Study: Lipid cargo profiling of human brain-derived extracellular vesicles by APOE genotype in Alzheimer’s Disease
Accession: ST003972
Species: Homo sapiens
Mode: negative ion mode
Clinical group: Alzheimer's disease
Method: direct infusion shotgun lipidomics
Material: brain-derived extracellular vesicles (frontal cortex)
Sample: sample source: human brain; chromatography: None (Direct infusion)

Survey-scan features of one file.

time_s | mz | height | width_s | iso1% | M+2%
174 | 658.240 | 9.3e4 | 12 | - | -
174 | 853.581 | 9.1e4 | 8 | - | -
174 | 772.552 | 8.9e4 | 14 | - | -
174 | 905.660 | 8.8e4 | 5 | - | -
174 | 867.597 | 8.8e4 | 6 | - | -
174 | 908.927 | 8.8e4 | 5 | - | -
174 | 686.271 | 8.8e4 | 6 | 78 | -
174 | 567.951 | 8.7e4 | 5 | - | -
174 | 717.943 | 8.6e4 | 8 | - | -
174 | 826.518 | 8.4e4 | 17 | 53 | -
183 | 788.547 | 6.9e6 | 5 | 46 | 10
183 | 885.552 | 4.0e6 | 5 | 54 | -
183 | 834.531 | 3.2e6 | 5 | 70 | 29
183 | 672.272 | 1.8e6 | 5 | - | -
183 | 786.531 | 1.5e6 | 5 | 49 | -
183 | 673.265 | 1.4e6 | 8 | - | -
183 | 888.626 | 1.3e6 | 5 | 51 | -
183 | 838.562 | 8.3e5 | 5 | 50 | 23
183 | 810.531 | 7.1e5 | 5 | 46 | -
183 | 848.546 | 6.0e5 | 5 | 48 | 19
183 | 760.515 | 5.8e5 | 5 | - | -
183 | 857.521 | 5.1e5 | 6 | 50 | 15
183 | 824.547 | 4.9e5 | 5 | 47 | 10
183 | 808.551 | 4.8e5 | 6 | 56 | 21
183 | 747.520 | 4.7e5 | 5 | 42 | -
183 | 784.552 | 4.6e5 | 5 | 47 | -
183 | 814.563 | 4.5e5 | 5 | - | -
183 | 749.536 | 4.4e5 | 6 | 54 | -
183 | 816.578 | 4.2e5 | 5 | 53 | 12
183 | 812.547 | 3.6e5 | 5 | 43 | -
183 | 883.537 | 3.4e5 | 5 | 54 | -
183 | 758.536 | 3.2e5 | 5 | - | -
183 | 725.495 | 3.0e5 | 6 | 88 | -
183 | 832.552 | 2.9e5 | 5 | - | -
183 | 800.547 | 2.8e5 | 5 | 45 | -
183 | 802.563 | 2.7e5 | 5 | - | -
183 | 774.530 | 2.5e5 | 5 | 52 | -
183 | 773.536 | 2.5e5 | 5 | - | -
183 | 836.582 | 2.4e5 | 5 | 57 | 27
183 | 723.481 | 2.0e5 | 5 | - | -
183 | 673.483 | 2.0e5 | 5 | - | -
183 | 861.552 | 1.9e5 | 6 | - | -
183 | 780.519 | 1.9e5 | 5 | 45 | -
183 | 659.948 | 1.8e5 | 6 | - | -
183 | 866.594 | 1.7e5 | 5 | - | -
183 | 852.578 | 1.6e5 | 5 | 57 | -
183 | 747.500 | 1.6e5 | 6 | 49 | -
183 | 775.937 | 1.5e5 | 3 | - | -
183 | 702.518 | 1.5e5 | 8 | - | -
183 | 842.594 | 1.4e5 | 6 | - | -
183 | 712.488 | 1.3e5 | 8 | 82 | -
183 | 653.303 | 1.3e5 | 6 | - | -
183 | 933.538 | 1.3e5 | 5 | - | -
183 | 992.927 | 1.2e5 | 5 | - | -
183 | 624.955 | 1.2e5 | 3 | - | -
183 | 725.940 | 1.2e5 | 11 | 46 | -
183 | 933.656 | 1.2e5 | 5 | 59 | -
183 | 636.353 | 1.2e5 | 5 | - | -
183 | 820.515 | 1.2e5 | 5 | - | -
183 | 659.552 | 1.1e5 | 5 | - | -
183 | 818.491 | 1.1e5 | 5 | - | -
183 | 892.933 | 1.1e5 | 25 | - | -
183 | 713.997 | 1.0e5 | 6 | - | -
183 | 833.521 | 1.0e5 | 5 | - | -
183 | 736.488 | 1.0e5 | 3 | 90 | -
183 | 630.496 | 9.6e4 | 5 | - | -
183 | 892.536 | 9.4e4 | 5 | 76 | -
183 | 711.982 | 9.4e4 | 2 | - | -
183 | 739.442 | 9.4e4 | 8 | - | -
183 | 580.327 | 9.1e4 | 10 | - | -
183 | 630.208 | 9.0e4 | 5 | 161 | -
183 | 792.557 | 8.8e4 | 5 | - | -
183 | 772.552 | 8.8e4 | 5 | - | -
183 | 686.271 | 8.8e4 | 6 | - | -
183 | 564.331 | 8.6e4 | 7 | - | -
183 | 778.541 | 8.4e4 | 5 | - | -
183 | 844.536 | 8.4e4 | 3 | - | -
183 | 917.543 | 8.1e4 | 6 | 64 | -
183 | 887.613 | 8.1e4 | 5 | - | -
183 | 768.533 | 1.1e6 | 7 | - | -
183 | 601.517 | 7.8e5 | 7 | - | -
183 | 682.592 | 6.4e5 | 6 | 48 | 23
183 | 906.637 | 6.3e5 | 6 | 53 | 16
183 | 602.511 | 6.1e5 | 8 | - | -
183 | 904.621 | 5.8e5 | 6 | 55 | -
183 | 598.498 | 5.0e5 | 7 | 40 | -
183 | 902.642 | 4.1e5 | 5 | 59 | 30
183 | 572.482 | 4.0e5 | 9 | 31 | -
183 | 777.567 | 3.9e5 | 5 | - | -
183 | 797.550 | 3.5e5 | 6 | 17 | -
183 | 916.658 | 3.2e5 | 5 | - | -
183 | 770.531 | 3.1e5 | 5 | - | -
183 | 862.656 | 2.8e5 | 5 | 61 | -
183 | 892.621 | 2.7e5 | 5 | 61 | -
183 | 586.498 | 2.5e5 | 6 | - | -
183 | 629.549 | 2.4e5 | 5 | - | -
183 | 766.518 | 2.3e5 | 6 | - | -
183 | 726.546 | 2.2e5 | 5 | - | -
183 | 684.608 | 2.1e5 | 5 | 53 | -
183 | 920.653 | 2.0e5 | 5 | 48 | -
183 | 766.541 | 2.0e5 | 5 | 50 | -
183 | 816.533 | 2.0e5 | 6 | 53 | 21
183 | 909.552 | 2.0e5 | 5 | 66 | -
183 | 767.567 | 1.8e5 | 8 | - | -
183 | 864.573 | 1.8e5 | 5 | - | -
183 | 656.577 | 1.7e5 | 5 | 42 | -
183 | 844.565 | 1.6e5 | 6 | - | -
183 | 931.522 | 1.5e5 | 5 | 68 | -
183 | 941.808 | 1.4e5 | 5 | 60 | 37
183 | 680.577 | 1.4e5 | 5 | - | -
183 | 721.505 | 1.4e5 | 8 | 63 | -
183 | 793.601 | 1.4e5 | 7 | - | -
183 | 913.584 | 1.3e5 | 5 | - | -
183 | 824.576 | 1.2e5 | 7 | - | -
183 | 657.525 | 1.1e5 | 10 | - | -
183 | 849.663 | 1.1e5 | 5 | 48 | -
183 | 764.525 | 9.8e4 | 5 | 45 | -
183 | 708.439 | 9.6e4 | 5 | 53 | -
183 | 809.519 | 9.5e4 | 10 | - | -
183 | 740.502 | 9.4e4 | 5 | - | -
183 | 973.841 | 9.3e4 | 11 | - | -
183 | 919.640 | 9.2e4 | 6 | - | -
183 | 655.509 | 9.2e4 | 6 | - | -
183 | 588.495 | 8.8e4 | 5 | - | -
183 | 808.514 | 8.1e4 | 6 | - | -
183 | 654.561 | 8.0e4 | 6 | 49 | -
183 | 658.240 | 8.0e4 | 8 | - | -
184 | 848.640 | 1.2e5 | 5 | - | -
184 | 844.646 | 2.7e5 | 5 | 57 | 23
184 | 849.644 | 1.6e5 | 6 | 24 | -
184 | 790.539 | 1.3e5 | 4 | 74 | -
184 | 774.546 | 1.2e5 | 5 | - | -
184 | 716.525 | 1.1e5 | 5 | - | -
184 | 742.541 | 1.1e5 | 8 | - | -
184 | 744.557 | 9.6e4 | 6 | 49 | -
184 | 858.661 | 8.7e4 | 7 | 51 | -
185 | 751.550 | 1.3e5 | 5 | - | -
185 | 765.570 | 7.1e5 | 8 | - | -
185 | 701.514 | 3.7e5 | 8 | - | -
185 | 737.539 | 3.2e5 | 5 | 44 | 30
185 | 860.641 | 2.8e5 | 6 | 59 | -
185 | 890.640 | 2.8e5 | 5 | - | -
185 | 863.568 | 2.8e5 | 6 | - | -
185 | 761.519 | 2.7e5 | 6 | - | -
185 | 932.653 | 2.1e5 | 6 | - | -
185 | 823.584 | 1.9e5 | 7 | - | -
185 | 918.637 | 1.9e5 | 5 | - | -
185 | 759.539 | 1.4e5 | 5 | - | -
185 | 700.530 | 1.3e5 | 5 | - | -
185 | 699.499 | 1.2e5 | 6 | - | -
185 | 771.535 | 1.2e5 | 10 | - | -
185 | 878.606 | 1.1e5 | 5 | - | -
185 | 763.554 | 1.0e5 | 6 | - | -
185 | 847.555 | 1.0e5 | 5 | - | -
185 | 768.569 | 9.7e4 | 8 | - | -
185 | 807.538 | 9.6e4 | 5 | - | -
185 | 810.568 | 9.1e4 | 4 | 53 | -
186 | 592.950 | 1.9e5 | 19 | - | -
186 | 917.661 | 1.7e5 | 5 | - | -
186 | 600.497 | 1.6e5 | 6 | - | -
186 | 574.479 | 1.2e5 | 7 | - | -
186 | 693.472 | 1.1e5 | 6 | - | -
186 | 791.559 | 9.8e4 | 5 | - | -
186 | 848.654 | 9.7e4 | 6 | - | -
186 | 875.931 | 9.7e4 | 3 | - | -
186 | 874.656 | 8.7e4 | 6 | - | -
186 | 674.486 | 8.1e4 | 6 | - | -
194 | 790.539 | 1.2e5 | 5 | - | -
198 | 737.497 | 1.2e5 | 4 | - | -
198 | 724.990 | 2.6e5 | 8 | - | -
198 | 738.504 | 1.2e5 | 11 | - | -
198 | 625.945 | 9.0e4 | 5 | - | -
204 | 727.550 | 9.2e4 | 10 | - | -
215 | 860.641 | 2.6e5 | 4 | - | -
215 | 862.657 | 2.2e5 | 3 | - | -
215 | 629.549 | 1.6e5 | 4 | - | -
215 | 767.567 | 1.6e5 | 3 | 45 | -
215 | 600.497 | 1.2e5 | 3 | - | -
215 | 630.542 | 1.2e5 | 4 | - | -
215 | 793.601 | 1.1e5 | 4 | - | -
215 | 742.541 | 1.1e5 | 4 | - | -
215 | 790.539 | 1.0e5 | 3 | - | -
215 | 849.664 | 9.2e4 | 3 | - | -
215 | 774.546 | 9.2e4 | 5 | - | -
215 | 667.946 | 8.4e4 | 5 | - | -
215 | 744.557 | 8.4e4 | 4 | - | -
215 | 835.570 | 8.0e4 | 7 | - | -
217 | 587.502 | 9.5e4 | 3 | - | -
218 | 823.585 | 1.8e5 | 3 | - | -
218 | 863.660 | 1.2e5 | 3 | - | -
218 | 849.645 | 1.2e5 | 3 | - | -
223 | 751.550 | 1.1e5 | 7 | - | -
223 | 933.538 | 1.1e5 | 7 | - | -
223 | 776.558 | 9.8e4 | 7 | - | -
223 | 850.562 | 9.2e4 | 7 | - | -
223 | 790.539 | 8.6e4 | 4 | - | -
223 | 810.566 | 8.4e4 | 5 | - | -
224 | 770.530 | 3.2e5 | 6 | - | -
224 | 862.657 | 3.2e5 | 6 | - | -
224 | 768.569 | 9.5e4 | 6 | - | -
224 | 727.549 | 9.1e4 | 7 | - | -
229 | 860.641 | 4.5e5 | 2 | - | -
229 | 600.497 | 2.0e5 | 2 | - | -
229 | 573.486 | 1.7e5 | 3 | - | -
229 | 849.664 | 1.5e5 | 2 | - | -
229 | 848.640 | 1.2e5 | 2 | - | -
229 | 888.671 | 1.1e5 | 3 | - | -
229 | 908.927 | 1.0e5 | 3 | - | -
229 | 797.568 | 9.3e4 | 3 | - | -
229 | 567.951 | 9.0e4 | 2 | - | -
229 | 804.540 | 8.6e4 | 4 | - | -
234 | 736.488 | 1.1e5 | 7 | - | -
